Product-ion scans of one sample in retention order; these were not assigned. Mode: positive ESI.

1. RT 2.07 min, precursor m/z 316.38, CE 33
158.97, 5%
175.98, 13%
184.17, 3%
216.19, 100%
217.17, 9%
260.23, 5%

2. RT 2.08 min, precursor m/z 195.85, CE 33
111.86, 4%
122.09, 2%
132.98, 1%
163.81, 100%
177.05, 5%
178.05, 8%
179.11, 4%
181.91, 4%

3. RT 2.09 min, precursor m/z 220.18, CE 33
71.94, 2%
89.82, 37%
115.86, 3%
174.16, 4%
184.07, 24%
202.05, 100%
203.06, 4%

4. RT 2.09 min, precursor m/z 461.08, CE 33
224.13, 2%
242.08, 100%

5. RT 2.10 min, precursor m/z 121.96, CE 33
104.89, 100%
122.00, 27%

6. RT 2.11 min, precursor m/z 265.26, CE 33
88.93, 5%
97.99, 3%
113.87, 14%
114.90, 10%
152.07, 10%
177.07, 71%
178.15, 4%
206.14, 22%
207.30, 3%
223.15, 1%
248.15, 100%
249.17, 9%

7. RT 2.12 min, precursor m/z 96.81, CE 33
54.97, 1%
68.92, 1%
96.84, 100%

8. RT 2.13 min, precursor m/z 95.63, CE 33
94.97, 100%
95.93, 82%

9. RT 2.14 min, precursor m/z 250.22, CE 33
81.96, 2%
83.97, 100%
135.96, 4%

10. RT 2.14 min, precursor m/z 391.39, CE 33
149.03, 21%
161.93, 17%
163.11, 3%
165.10, 3%
167.04, 5%
170.06, 3%
188.02, 10%
201.19, 4%
219.15, 100%
220.10, 13%
279.05, 6%
308.27, 5%
334.34, 4%
373.37, 2%

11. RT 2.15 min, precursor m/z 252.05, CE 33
83.89, 39%
84.85, 21%
135.94, 2%
137.00, 2%
139.03, 2%
177.04, 2%
205.10, 2%
206.13, 1%
220.05, 2%
233.23, 3%
235.05, 100%

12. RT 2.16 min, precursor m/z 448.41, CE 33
259.20, 100%
260.25, 20%
277.17, 12%
284.16, 44%
285.17, 9%
301.27, 88%
302.13, 31%
319.30, 43%
388.30, 9%
406.36, 59%
407.41, 11%
413.06, 6%
430.33, 62%
431.37, 28%

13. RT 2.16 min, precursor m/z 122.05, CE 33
104.19, 2%
104.94, 100%
121.98, 29%

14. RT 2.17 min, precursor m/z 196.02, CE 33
163.13, 12%
163.94, 100%
177.04, 4%
178.03, 6%
179.00, 3%
181.67, 6%

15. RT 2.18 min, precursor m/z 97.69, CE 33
54.88, 3%
68.88, 4%
97.91, 100%

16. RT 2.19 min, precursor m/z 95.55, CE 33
94.90, 95%
95.83, 100%

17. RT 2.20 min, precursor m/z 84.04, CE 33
83.08, 4%
83.93, 100%

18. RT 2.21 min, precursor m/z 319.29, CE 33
234.19, 2%
259.20, 2%
277.22, 100%
278.18, 14%
284.15, 52%
285.29, 8%
301.40, 29%
302.13, 34%
303.18, 6%

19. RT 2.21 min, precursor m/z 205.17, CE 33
121.96, 3%
148.41, 1%
149.02, 5%
164.16, 1%
169.17, 8%
170.08, 23%
173.13, 4%
174.09, 5%
175.08, 2%
177.11, 2%
186.05, 47%
187.04, 100%
188.07, 8%

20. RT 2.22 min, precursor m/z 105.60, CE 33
104.96, 100%
105.98, 16%

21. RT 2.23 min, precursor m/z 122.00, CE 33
104.87, 100%
122.08, 34%

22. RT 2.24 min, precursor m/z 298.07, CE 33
118.95, 1%
144.90, 2%
162.97, 10%
245.03, 2%
279.37, 2%
280.48, 33%
281.09, 100%

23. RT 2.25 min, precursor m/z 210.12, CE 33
191.09, 27%
192.03, 100%
193.10, 45%

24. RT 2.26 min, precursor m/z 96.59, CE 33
68.00, 100%

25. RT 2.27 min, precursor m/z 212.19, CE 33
192.09, 27%
193.13, 100%
194.16, 57%
195.25, 7%

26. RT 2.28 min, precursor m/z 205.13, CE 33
187.99, 100%

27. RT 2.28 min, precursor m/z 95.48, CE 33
94.93, 100%
95.86, 85%

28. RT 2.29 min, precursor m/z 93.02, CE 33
60.01, 1%
63.93, 1%
93.00, 100%

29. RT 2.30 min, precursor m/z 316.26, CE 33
101.94, 100%
103.03, 3%
114.93, 4%
123.03, 29%
124.09, 1%
128.09, 4%
132.99, 4%
184.06, 8%
255.05, 4%
260.22, 1%
297.32, 1%
298.98, 1%

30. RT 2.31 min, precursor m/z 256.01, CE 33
237.08, 2%
239.12, 100%

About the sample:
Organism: Nicotiana tabacum
Method: LC-MS positive ion mode, Thermo LTQ
Material: leaf
Strain: White Burley
Data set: M-CMV infected Nicotiana tabacum
